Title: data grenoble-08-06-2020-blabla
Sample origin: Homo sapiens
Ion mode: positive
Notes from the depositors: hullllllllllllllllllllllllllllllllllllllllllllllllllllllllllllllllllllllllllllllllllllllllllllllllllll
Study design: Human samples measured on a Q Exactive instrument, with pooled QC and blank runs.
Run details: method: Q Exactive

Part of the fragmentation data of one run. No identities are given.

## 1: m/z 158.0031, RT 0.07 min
55.9352 13
70.9425 5
78.9977 10
97.0081 41
106.9923 25
111.9687 8
125.0027 100
128.9509 8
129.9790 6
146.9613 9

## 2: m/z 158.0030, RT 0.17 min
55.9352 13
78.9976 11
97.0081 43
106.9923 26
111.9687 7
125.0027 100
128.9509 7
135.9454 4
146.9613 8
153.9558 5

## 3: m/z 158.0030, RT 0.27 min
55.9352 12
78.9976 11
97.0081 42
106.9923 24
111.9686 5
125.0027 100
128.9509 6
129.9790 4
146.9613 9
153.9559 5

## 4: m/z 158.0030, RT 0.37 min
55.9352 12
78.9977 11
97.0081 40
106.9923 26
111.9686 5
125.0027 100
128.9509 7
135.9454 4
146.9614 9
153.9558 5

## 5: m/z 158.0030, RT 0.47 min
55.9352 11
78.9976 12
97.0081 40
106.9923 25
111.9687 5
125.0027 100
128.9510 6
135.9453 4
146.9613 7
153.9559 4

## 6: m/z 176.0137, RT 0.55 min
55.9352 13
97.0081 27
106.9924 30
125.0027 100
128.9510 13
130.0651 9
146.9614 16
153.9560 9
158.0029 18
176.0134 19

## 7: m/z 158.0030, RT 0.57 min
55.9352 12
78.9977 9
97.0081 41
106.9923 23
111.9686 4
125.0027 100
128.9509 7
135.9453 3
146.9612 8
153.9558 5

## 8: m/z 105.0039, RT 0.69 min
68.9829 54
86.9933 82
105.0037 100

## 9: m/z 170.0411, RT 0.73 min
87.9940 7
101.0198 14
101.0258 17
106.0045 7
119.0300 67
128.0192 10
129.0207 81
137.0406 41
147.0242 100
165.0356 40

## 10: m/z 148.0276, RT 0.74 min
67.9457 5
84.0814 33
84.9603 3
85.0847 100
96.9464 3
130.0862 4
131.0899 44
141.8437 3

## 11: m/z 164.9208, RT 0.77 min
62.9825 37
80.9487 2
96.9222 100
111.9648 2

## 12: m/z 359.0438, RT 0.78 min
62.9825 10
96.9222 21
112.8960 5
132.0032 9
199.9906 9
204.0245 7
232.8965 8
269.0482 26
301.0379 8
359.0433 100

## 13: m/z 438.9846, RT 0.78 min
62.9825 10
80.9485 6
112.8960 9
171.9956 3
199.9906 5
255.0323 5
381.0252 8
403.0072 100
438.9832 19

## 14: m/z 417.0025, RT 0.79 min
62.9825 9
96.9222 71
112.8960 14
114.8934 9
199.9905 21
222.8676 11
232.8965 20
255.0326 8
280.8264 6
381.0252 100

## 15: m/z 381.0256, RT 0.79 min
62.9825 15
80.9485 9
112.8960 8
132.0033 4
199.9905 24
255.0327 12
269.0481 5
323.0200 10
337.0356 5
381.0252 100

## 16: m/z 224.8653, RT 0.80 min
62.9825 5
80.9484 3
96.9222 69
98.9194 79
104.9927 100
116.9925 16
135.0029 10
164.9305 4
165.0134 5

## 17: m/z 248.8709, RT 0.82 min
80.9485 7
112.8960 14
116.0709 37
129.0033 5
132.0657 5
147.0140 12
160.0604 6
189.0244 11
191.0402 100
191.0759 5

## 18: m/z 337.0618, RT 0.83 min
132.0033 10
138.0526 4
146.0188 4
175.0452 4
178.0084 3
203.0764 7
204.0242 14
233.0504 3
279.0561 10
337.0615 100

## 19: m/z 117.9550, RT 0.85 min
58.0659 78
59.0737 100

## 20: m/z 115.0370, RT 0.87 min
70.0659 100
87.0753 5
115.0371 5

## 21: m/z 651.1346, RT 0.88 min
62.9825 6
132.0032 5
182.0424 5
199.9906 7
269.0482 20
287.0591 6
301.0383 6
315.0798 91
359.0433 58
651.1332 100

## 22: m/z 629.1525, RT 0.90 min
132.0032 8
146.0188 4
175.0454 4
203.0766 6
204.0243 12
247.0659 3
279.0561 9
315.0795 14
337.0615 100
629.1516 63

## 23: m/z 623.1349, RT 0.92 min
56.9656 18
199.0752 7
225.0545 17
243.0651 21
261.0756 6
269.0443 10
287.0547 35
305.0653 16
331.0469 39
623.1348 100

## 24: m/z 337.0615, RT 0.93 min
132.0033 10
138.0526 3
146.0187 4
175.0455 4
178.0089 4
203.0765 6
204.0243 12
233.0512 3
279.0562 8
337.0616 100

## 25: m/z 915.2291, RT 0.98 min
56.9656 9
199.0756 5
225.0545 12
243.0651 16
261.0750 4
269.0444 8
287.0547 29
305.0656 16
331.0493 93
623.1351 100

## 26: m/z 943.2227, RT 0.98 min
62.9825 4
199.9905 6
204.0242 4
269.0483 18
287.0591 4
301.0391 5
315.0797 83
359.0435 66
651.1335 100
943.2239 5

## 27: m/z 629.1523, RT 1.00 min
132.0033 9
146.0187 4
175.0455 3
203.0766 5
204.0244 11
247.0665 3
279.0563 8
315.0796 13
337.0615 100
629.1517 55

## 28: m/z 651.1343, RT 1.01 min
62.9825 5
132.0032 4
182.0421 4
199.9905 7
269.0482 17
287.0594 5
301.0380 5
315.0797 80
359.0432 51
651.1333 100

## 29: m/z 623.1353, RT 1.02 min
56.9656 17
199.0750 5
225.0547 14
243.0650 19
261.0758 6
269.0439 8
287.0548 34
305.0652 19
331.0463 35
623.1348 100

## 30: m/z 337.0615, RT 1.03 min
132.0032 10
138.0526 3
146.0190 4
175.0454 4
178.0083 4
203.0768 5
204.0243 12
233.0508 3
279.0562 9
337.0616 100

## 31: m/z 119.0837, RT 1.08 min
55.0551 5
56.0584 13
72.0815 29
73.0848 100

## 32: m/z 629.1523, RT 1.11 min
132.0033 8
138.0526 3
146.0188 3
203.0766 6
204.0243 11
247.0668 3
279.0559 8
315.0796 15
337.0615 100
629.1516 59

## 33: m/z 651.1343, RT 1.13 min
62.9826 4
132.0032 4
199.9908 7
204.0247 5
269.0482 19
287.0594 6
301.0393 4
315.0798 86
359.0433 51
651.1335 100

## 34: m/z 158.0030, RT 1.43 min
78.9977 11
84.0449 3
97.0081 39
106.9923 22
112.0761 3
112.1126 3
125.0027 100

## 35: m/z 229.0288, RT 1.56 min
58.0659 1
60.0815 1
70.0658 3
142.0862 4
145.0075 2
163.0181 37
187.0188 1
229.0287 100

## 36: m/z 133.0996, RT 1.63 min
69.0706 4
70.0739 12
86.0970 22
87.1003 100

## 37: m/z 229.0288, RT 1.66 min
58.0660 2
60.0816 2
70.0659 8
114.0553 1
124.0754 1
142.0863 8
145.0082 2
163.0181 34
187.0180 1
229.0287 100

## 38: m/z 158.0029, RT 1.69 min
55.9353 3
78.9976 9
86.0971 3
97.0081 40
106.9923 25
112.0111 3
112.0762 3
112.1124 18
125.0027 100
140.0060 3

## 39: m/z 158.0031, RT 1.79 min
55.9353 4
78.9977 11
97.0081 42
98.0607 3
106.9924 26
112.0760 3
112.1125 9
125.0027 100
146.9613 2
158.0032 2

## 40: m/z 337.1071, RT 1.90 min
97.0081 6
105.0130 3
123.0234 50
139.0179 3
147.0231 14
165.0338 68
165.0702 5
191.0493 26
207.0427 5
233.0599 100

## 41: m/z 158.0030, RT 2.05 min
55.9352 4
78.9977 10
84.0450 3
97.0081 41
106.9923 23
111.9687 3
112.0760 4
112.1124 10
125.0028 100
146.9617 3

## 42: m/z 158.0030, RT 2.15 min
55.9352 5
78.9977 11
84.0451 3
97.0081 41
106.9923 26
111.9686 3
112.0762 4
112.1124 7
125.0027 100
146.9613 4

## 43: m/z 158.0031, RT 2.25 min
55.9353 6
78.9977 9
84.0450 2
97.0081 38
106.9924 24
112.0762 3
112.1125 6
125.0028 100
128.9509 3
146.9614 4

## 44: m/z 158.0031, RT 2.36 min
55.9353 7
78.9977 10
97.0081 44
106.9924 27
111.9686 4
112.0761 4
112.1124 6
125.0028 100
128.9507 3
146.9616 4

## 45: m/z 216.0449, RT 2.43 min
97.0081 18
130.0078 7
147.0232 30
148.0184 21
151.0183 7
165.0337 24
175.0182 100
193.0284 45
198.1126 5
211.0393 9

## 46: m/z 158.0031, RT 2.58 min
55.9353 7
78.9977 10
97.0081 42
106.9923 25
111.9688 3
112.0761 3
112.1124 5
125.0027 100
128.9509 3
146.9615 4

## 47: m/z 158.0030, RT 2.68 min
55.9353 6
78.9977 10
97.0081 42
106.9923 24
112.0760 3
112.1124 5
125.0027 100
128.9508 3
146.9614 4
153.9560 3

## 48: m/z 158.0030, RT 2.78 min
55.9352 6
78.9977 11
97.0081 41
106.9923 25
111.9686 3
112.0761 3
112.1123 4
125.0027 100
128.9509 4
146.9615 3

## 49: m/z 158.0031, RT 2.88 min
55.9352 6
78.9976 10
97.0081 37
106.9923 22
111.9686 3
112.0760 4
112.1123 4
125.0027 100
128.9509 3
146.9613 3

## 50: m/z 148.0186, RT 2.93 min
92.0502 48
120.0446 84
120.0555 46
130.0290 100
130.0860 59
144.8471 31

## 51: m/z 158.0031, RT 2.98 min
55.9352 5
78.9977 9
97.0081 37
106.9923 25
111.9687 3
112.0762 4
112.1124 4
125.0027 100
128.9509 3
146.9614 4

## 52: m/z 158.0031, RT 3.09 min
55.9352 7
78.9977 10
97.0081 43
106.9923 25
112.0760 4
112.1124 4
125.0027 100
128.9511 4
146.9614 6
153.9559 4

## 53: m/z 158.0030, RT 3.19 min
55.9353 8
78.9977 9
97.0081 42
106.9923 24
111.9687 4
112.0760 4
112.1125 4
125.0027 100
128.9509 5
146.9615 5

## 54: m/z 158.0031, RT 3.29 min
55.9352 9
72.9380 4
78.9977 9
97.0081 43
106.9923 22
112.0760 5
112.1123 5
125.0027 100
128.9508 4
146.9615 5

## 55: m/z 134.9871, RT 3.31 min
55.9352 16
72.9379 6
78.9976 12
90.9482 5
93.0707 4
97.0081 100
106.9924 6
107.0496 6
125.0027 27
125.9612 5

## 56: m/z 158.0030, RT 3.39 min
55.9352 11
78.9976 10
97.0081 39
106.9923 22
112.0762 5
112.1124 5
125.0027 100
128.9508 4
146.9613 6
153.9560 4

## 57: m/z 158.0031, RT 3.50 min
55.9353 11
78.9977 11
84.0451 4
97.0081 41
106.9923 22
112.0761 6
112.1124 5
125.0028 100
128.9508 5
146.9615 6

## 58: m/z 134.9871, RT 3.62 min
55.9352 17
72.9378 8
78.9976 10
90.9483 6
93.0704 4
97.0081 100
106.9922 5
107.0495 6
125.0026 26
125.9610 5

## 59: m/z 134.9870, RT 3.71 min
55.9352 19
72.9378 7
78.9977 12
79.0549 5
90.9481 6
97.0081 100
106.9922 6
107.0495 5
125.0027 29
125.9611 7

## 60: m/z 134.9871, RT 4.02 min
55.9353 17
72.9379 8
78.9977 12
79.0550 4
90.9483 6
97.0081 100
106.9922 6
107.0497 6
125.0028 26
125.9613 4

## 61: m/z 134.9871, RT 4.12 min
55.9353 17
72.9379 9
78.9977 13
79.0550 4
90.9483 6
97.0081 100
106.9925 6
107.0494 6
125.0028 28
125.9613 6

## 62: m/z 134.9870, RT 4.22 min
55.9352 18
72.9378 9
78.9977 12
79.0549 4
90.9483 7
97.0081 100
106.9923 5
107.0496 4
125.0028 26
125.9612 6

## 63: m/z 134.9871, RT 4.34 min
55.9353 19
72.9379 8
78.9977 13
79.0550 5
90.9483 7
97.0081 100
106.9925 6
107.0496 6
125.0027 26
125.9612 6

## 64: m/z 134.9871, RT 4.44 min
55.9353 19
72.9379 9
78.9977 14
79.0548 4
90.9482 8
97.0081 100
106.9923 7
107.0497 5
125.0027 27
125.9613 7

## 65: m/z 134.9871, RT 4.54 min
55.9352 20
72.9378 8
78.9977 13
79.0549 3
90.9483 7
97.0081 100
106.9923 7
107.0494 5
125.0027 28
125.9613 7

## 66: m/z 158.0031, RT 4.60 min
55.9352 6
78.9977 14
84.0450 2
97.0081 42
106.9923 27
112.0761 4
125.0027 100
128.9508 3
140.0704 8
146.9611 4

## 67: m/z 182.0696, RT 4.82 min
69.0454 3
70.0489 2
72.9379 2
96.0565 4
97.0597 5
124.0507 50
125.0545 100
136.0766 3
142.0610 11
143.0654 26

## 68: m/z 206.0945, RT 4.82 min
118.0656 6
119.0687 11
133.0842 5
145.0843 10
146.0600 15
147.0635 53
160.0951 8
171.0637 4
188.0703 3
189.0740 100

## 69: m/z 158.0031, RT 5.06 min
55.9352 3
78.9976 11
95.0861 3
97.0081 41
106.9923 25
112.0760 3
112.1124 4
120.0236 2
125.0027 100
148.0185 7

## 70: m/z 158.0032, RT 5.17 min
55.9353 2
78.9977 11
97.0081 42
106.9923 25
112.0761 3
112.1124 4
120.0238 2
125.0028 100
130.0082 2
148.0186 7

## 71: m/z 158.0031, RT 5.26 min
78.9977 10
84.0450 2
97.0081 43
106.9923 24
112.0760 3
112.1124 4
120.0237 3
125.0027 100
130.0078 3
148.0186 9

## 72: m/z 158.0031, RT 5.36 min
78.9977 12
97.0081 42
106.9923 25
112.0761 3
112.1124 4
120.0237 3
125.0027 100
130.0080 4
130.0649 2
148.0185 9

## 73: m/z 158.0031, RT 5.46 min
78.9977 10
97.0081 43
106.9923 25
112.0761 2
112.1124 4
120.0240 3
125.0028 100
130.0081 3
148.0185 10

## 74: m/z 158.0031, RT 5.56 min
78.9977 11
97.0081 41
106.9923 23
112.0762 2
112.1125 4
120.0237 3
125.0028 100
130.0081 3
130.0654 3
148.0186 9

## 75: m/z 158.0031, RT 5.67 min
55.9352 2
78.9977 11
97.0081 43
106.9924 24
112.1125 4
120.0239 4
125.0028 100
130.0081 4
148.0185 11

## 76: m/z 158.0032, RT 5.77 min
55.9353 2
78.9977 11
97.0081 41
106.9923 25
112.0760 2
112.1124 4
120.0237 4
125.0028 100
130.0081 3
148.0185 12

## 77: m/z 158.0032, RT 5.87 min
78.9977 10
97.0081 40
106.9923 24
112.0760 3
112.1124 4
120.0238 4
125.0027 100
130.0081 4
148.0185 11
158.0031 2

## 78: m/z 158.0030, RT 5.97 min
78.9977 11
97.0081 42
106.9923 26
112.0763 3
112.1124 5
120.0239 4
125.0027 100
130.0080 4
148.0185 11
158.0026 2

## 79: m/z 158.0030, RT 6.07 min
78.9977 12
97.0081 42
106.9923 26
112.0761 3
112.1124 4
120.0239 4
125.0027 100
130.0080 4
148.0185 12
158.0033 2

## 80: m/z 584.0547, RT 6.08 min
73.0291 4
74.0064 3
85.0290 9
120.0115 3
131.0339 3
256.0108 9
290.9794 100
318.9743 87
408.0220 30
584.0543 72

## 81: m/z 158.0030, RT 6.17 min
55.9353 3
78.9977 12
97.0081 42
106.9923 25
112.0760 3
112.1123 4
120.0239 5
125.0027 100
130.0082 4
148.0185 12

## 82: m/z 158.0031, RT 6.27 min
55.9352 3
78.9976 12
97.0081 42
106.9923 24
112.0761 3
112.1124 5
120.0238 4
125.0027 100
130.0079 4
148.0184 12

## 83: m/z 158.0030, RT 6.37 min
55.9353 2
78.9977 11
97.0081 43
106.9923 25
112.0761 2
112.1124 4
120.0238 4
125.0027 100
130.0080 4
148.0185 11

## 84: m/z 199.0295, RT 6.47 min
74.0971 20
78.9977 9
97.0081 21
106.9923 34
125.0027 100
128.9508 7
146.9613 7
148.0185 10
158.0028 42
176.0133 35

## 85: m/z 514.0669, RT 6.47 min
85.0290 10
105.0339 25
113.0239 4
131.0339 3
212.0388 3
267.0203 4
268.0281 15
275.0023 23
302.9972 100
321.0077 45

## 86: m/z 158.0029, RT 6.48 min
55.9352 2
78.9977 13
97.0081 43
106.9923 25
112.0758 2
112.1124 4
120.0237 4
125.0027 100
130.0081 5
148.0185 11

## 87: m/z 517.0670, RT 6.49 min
85.0290 17
96.9453 12
96.9519 22
105.0339 22
106.0371 12
278.0023 16
304.9942 42
305.9975 100
323.0030 18
324.0085 39

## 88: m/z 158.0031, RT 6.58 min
78.9977 11
97.0081 42
106.9923 27
112.0761 2
112.1125 5
120.0240 5
125.0027 100
130.0081 5
148.0185 13
158.0033 3

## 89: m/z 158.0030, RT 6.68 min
78.9977 11
97.0081 43
106.9923 27
112.0760 2
112.1125 5
120.0238 5
125.0028 100
130.0080 4
148.0186 13
158.0032 2

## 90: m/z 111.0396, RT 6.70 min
68.0504 6
83.0611 12
87.0047 32
88.0048 100
96.0099 6
96.9492 9
97.0101 82
99.0140 9
100.0112 6
106.0153 6

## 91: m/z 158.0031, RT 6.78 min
55.9352 3
78.9977 11
97.0081 42
106.9923 25
112.1123 4
120.0239 4
125.0027 100
130.0081 4
148.0184 13
158.0030 3

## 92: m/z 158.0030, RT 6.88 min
78.9977 10
97.0081 39
106.9924 23
112.0760 3
112.1126 4
120.0238 4
125.0028 100
130.0081 5
148.0185 14
158.0028 3

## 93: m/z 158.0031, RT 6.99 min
55.9353 3
78.9977 12
97.0081 43
106.9923 25
112.0761 2
112.1125 4
120.0239 4
125.0028 100
130.0080 5
148.0185 13

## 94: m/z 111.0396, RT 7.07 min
68.0502 5
77.9995 4
78.9996 4
83.0608 7
87.0046 42
88.0048 100
96.0098 5
97.0100 84
99.0140 12
106.0153 7

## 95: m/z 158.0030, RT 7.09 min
55.9353 3
78.9977 11
97.0081 43
106.9923 23
112.1124 5
120.0238 5
125.0027 100
130.0082 5
148.0185 13
158.0031 3

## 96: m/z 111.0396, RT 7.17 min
68.0504 6
77.9995 4
78.9998 5
87.0047 52
88.0048 100
96.0099 8
97.0101 84
99.0137 16
100.0111 7
106.0152 7

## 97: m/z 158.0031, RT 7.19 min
55.9352 3
78.9977 11
97.0081 43
106.9924 24
112.1124 4
120.0237 4
125.0028 100
130.0081 6
148.0185 14
158.0031 2

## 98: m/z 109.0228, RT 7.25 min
67.0550 14
74.9982 4
77.0017 9
81.0705 4
86.0070 100
87.0047 36
95.0123 16
96.0098 5
98.0140 10
109.0226 5

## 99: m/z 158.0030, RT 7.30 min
55.9353 4
78.9977 12
97.0081 46
106.9923 24
112.0761 3
112.1124 6
120.0238 5
125.0027 100
130.0081 5
148.0185 15

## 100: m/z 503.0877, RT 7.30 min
212.0388 19
213.0421 21
214.0352 13
215.0390 21
249.0044 42
250.0078 56
263.0202 19
264.0237 34
309.0255 38
310.0290 100

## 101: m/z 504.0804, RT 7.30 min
115.0548 10
214.0354 54
228.0514 21
249.0053 10
251.0013 64
265.0171 34
293.0131 8
309.0261 9
311.0229 100
487.0577 10

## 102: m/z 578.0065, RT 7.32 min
189.0694 12
212.0385 20
226.0545 16
247.0074 8
261.0234 26
334.9326 14
420.9682 22
536.9797 100
554.9904 12
578.0072 20

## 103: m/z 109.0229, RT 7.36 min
67.0550 10
74.9982 5
77.0017 10
81.0704 5
86.0070 100
87.0046 33
95.0122 16
96.0098 5
98.0138 9
109.0228 4

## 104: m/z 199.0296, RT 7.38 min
74.0971 19
78.9976 10
97.0081 22
106.9923 39
125.0027 100
128.9509 7
146.9612 7
148.0184 10
158.0028 41
176.0134 33

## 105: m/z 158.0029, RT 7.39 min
55.9353 3
78.9977 12
97.0081 40
106.9923 24
112.0760 2
112.1123 5
120.0238 5
125.0027 100
130.0079 5
148.0185 16

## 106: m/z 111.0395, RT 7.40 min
77.9993 4
78.9996 5
83.0608 4
87.0046 61
88.0048 100
96.0097 9
97.0100 85
99.0137 14
100.0119 4
106.0156 9

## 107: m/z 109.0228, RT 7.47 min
67.0550 13
74.9983 10
77.0016 8
81.0706 4
86.0070 100
87.0046 34
95.0122 15
96.0098 4
98.0139 25
109.0229 6

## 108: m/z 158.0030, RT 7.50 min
55.9352 4
78.9977 12
97.0081 45
106.9923 26
112.0759 3
112.1124 6
120.0237 5
125.0027 100
130.0081 5
148.0184 13

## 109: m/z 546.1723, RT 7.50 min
72.9378 18
113.9640 100
131.9743 57
154.9901 21
211.9313 32
234.9474 23
343.1351 79
361.1461 15
464.1186 93
505.1452 71

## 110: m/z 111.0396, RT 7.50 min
72.9379 3
77.9994 5
78.9997 4
83.0609 4
87.0046 60
88.0048 100
96.0099 11
97.0100 81
99.0140 18
106.0152 6

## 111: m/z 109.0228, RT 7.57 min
67.0550 5
74.9984 4
77.0017 9
77.9995 3
86.0070 100
87.0046 37
95.0122 12
96.0098 5
98.0139 10
109.0227 4

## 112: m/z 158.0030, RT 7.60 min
55.9352 3
78.9977 10
97.0081 42
106.9923 24
112.0760 3
112.1124 5
120.0239 5
125.0027 100
130.0081 5
148.0185 14

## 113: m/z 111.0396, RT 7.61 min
68.0501 3
77.9993 7
78.9995 3
87.0047 66
88.0048 100
96.0100 8
97.0100 80
99.0137 15
100.0119 3
106.0151 5

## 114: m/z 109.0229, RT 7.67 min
67.0550 4
74.9984 4
77.0018 9
77.9994 5
86.0070 100
87.0046 44
95.0122 15
96.0098 6
98.0139 12
109.0227 4

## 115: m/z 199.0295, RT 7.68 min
74.0971 20
78.9977 9
97.0081 23
106.9923 40
125.0027 100
128.9509 9
148.0184 10
158.0029 45
158.1539 9
176.0134 38

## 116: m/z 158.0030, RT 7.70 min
57.0707 10
78.9977 11
97.0081 44
102.0918 27
106.9923 26
112.1124 5
120.0239 4
125.0027 100
130.0082 5
148.0185 14

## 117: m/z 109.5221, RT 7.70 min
77.9994 8
86.0070 7
87.0046 100
96.0098 14

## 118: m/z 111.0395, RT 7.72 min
72.9379 4
77.9994 4
78.9995 5
87.0046 64
88.0048 100
96.0100 8
97.0100 86
98.0075 3
99.0139 14
106.0151 5
